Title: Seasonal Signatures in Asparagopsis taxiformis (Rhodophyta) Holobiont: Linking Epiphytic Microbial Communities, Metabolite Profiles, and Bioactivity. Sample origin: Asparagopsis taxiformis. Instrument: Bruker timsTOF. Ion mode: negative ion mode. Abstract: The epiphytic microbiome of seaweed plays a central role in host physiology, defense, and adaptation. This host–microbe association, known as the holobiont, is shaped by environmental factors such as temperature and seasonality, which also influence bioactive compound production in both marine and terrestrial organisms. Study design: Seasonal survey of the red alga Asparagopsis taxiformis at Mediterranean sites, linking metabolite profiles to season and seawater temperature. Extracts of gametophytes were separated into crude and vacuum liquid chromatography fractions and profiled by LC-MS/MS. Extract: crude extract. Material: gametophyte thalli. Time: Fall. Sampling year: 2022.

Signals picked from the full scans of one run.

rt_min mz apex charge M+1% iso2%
10.60 718.6925 2.4e3 3 108 -
10.60 517.2840 2.3e3 - - -
10.60 732.3297 2.3e3 - - -
10.60 695.4736 2.0e3 - - -
10.60 755.5661 1.9e3 - - -
10.60 720.4900 1.8e3 - - -
10.60 719.9761 1.7e3 - - -
10.60 618.2830 1.6e3 - - -
10.60 523.3396 1.5e3 - - -
10.60 823.5529 1.4e3 - - -
10.60 586.3629 1.4e3 - - -
10.60 665.3158 1.4e3 - - -
10.60 722.3255 1.3e3 - - -
10.60 325.1845 1.1e3 - - -
10.63 435.8478 3.0e3 - - -
10.63 710.2664 2.8e3 - - -
10.63 718.9434 2.8e3 - - -
10.63 719.0771 2.7e3 - - -
10.63 719.2158 2.6e3 - - -
10.63 719.6521 2.6e3 2 63 -
10.63 718.8727 2.5e3 - - -
10.63 344.2804 2.5e3 - - -
10.63 719.0951 2.4e3 - - -
10.63 861.5751 2.3e3 - - -
10.63 718.7679 2.3e3 3 118 -
10.63 411.2906 2.3e3 - - -
10.63 736.2880 2.3e3 - - -
10.63 718.9683 2.2e3 - - -
10.63 718.7959 2.2e3 - - -
10.63 719.8590 2.1e3 3 82 -
10.63 720.0495 1.8e3 - - -
10.63 311.2963 1.7e3 - - -
10.63 486.2726 1.5e3 - - -
10.63 718.5018 1.5e3 3 150 -
10.63 720.6115 1.4e3 - - -
10.63 715.4220 1.3e3 - - -
10.67 328.2856 3.2e3 - - -
10.67 726.2597 2.8e3 - - -
10.67 719.0654 2.6e3 - - -
10.67 719.7430 2.6e3 - - -
10.67 719.7745 2.5e3 - - -
10.67 718.6651 2.5e3 3 106 -
10.67 719.8197 2.2e3 3 74 -
10.67 719.9099 2.0e3 - - -
10.67 751.5374 1.8e3 - - -
10.67 301.2176 1.7e3 - - -
10.67 171.1388 1.6e3 - - -
10.67 487.3646 1.5e3 - - -
10.67 277.1821 1.4e3 - - -
10.67 631.2899 1.4e3 - - -
10.67 719.4175 1.4e3 - - -
10.67 705.5151 1.4e3 - - -
10.67 473.2810 1.3e3 - - -
10.67 655.5507 1.3e3 - - -
10.70 729.4319 3.2e3 - - -
10.70 746.3464 2.9e3 1 49 -
10.70 731.4371 2.8e3 1 59 -
10.70 614.3581 2.2e3 - - -
10.70 773.4599 1.8e3 - - -
10.70 294.1794 1.5e3 - - -
10.70 537.3512 1.4e3 - - -
10.70 633.2868 1.4e3 - - -
10.70 419.3016 1.2e3 - - -
10.73 421.2814 1.9e3 - - -
10.73 774.6351 1.6e3 - - -
10.73 410.2671 1.5e3 - - -
10.76 534.3028 3.2e3 - - -
10.76 531.3728 2.1e3 - - -
10.76 731.6275 2.1e3 - - -
10.76 695.3906 1.8e3 - - -
10.76 455.2716 1.6e3 - - -
10.79 502.4189 2.1e3 - - -
10.79 691.5205 1.8e3 - - -
10.79 495.3192 1.5e3 - - -
10.79 433.2633 1.5e3 - - -
10.82 365.2188 2.6e3 - - -
10.82 477.3875 2.5e3 - - -
10.82 363.1851 2.4e3 - - -
10.85 1211.7532 2.8e3 1 88 68
10.85 1173.7608 2.4e3 1 92 -
10.85 253.0935 2.3e3 - - -
10.88 762.5797 3.3e3 1 68 -
10.88 611.3837 3.1e3 - - -
10.88 466.3315 2.8e3 - - -
10.88 773.6330 2.4e3 - - -
10.88 320.9990 1.8e3 - - -
10.88 480.3073 1.7e3 - - -
10.88 468.2354 1.2e3 - - -
10.91 763.5133 3.1e3 - - -
10.91 884.6816 2.9e3 1 61 -
10.91 647.3065 2.6e3 - - -
10.91 719.6426 2.6e3 - - -
10.91 194.9061 2.2e3 - - -
10.91 779.5722 2.0e3 - - -
10.91 562.4400 1.9e3 - - -
10.91 682.6333 1.8e3 - - -
10.91 720.0148 1.7e3 - - -
10.91 655.5500 1.5e3 - - -
10.91 705.5097 1.4e3 - - -
10.91 678.2797 1.4e3 - - -
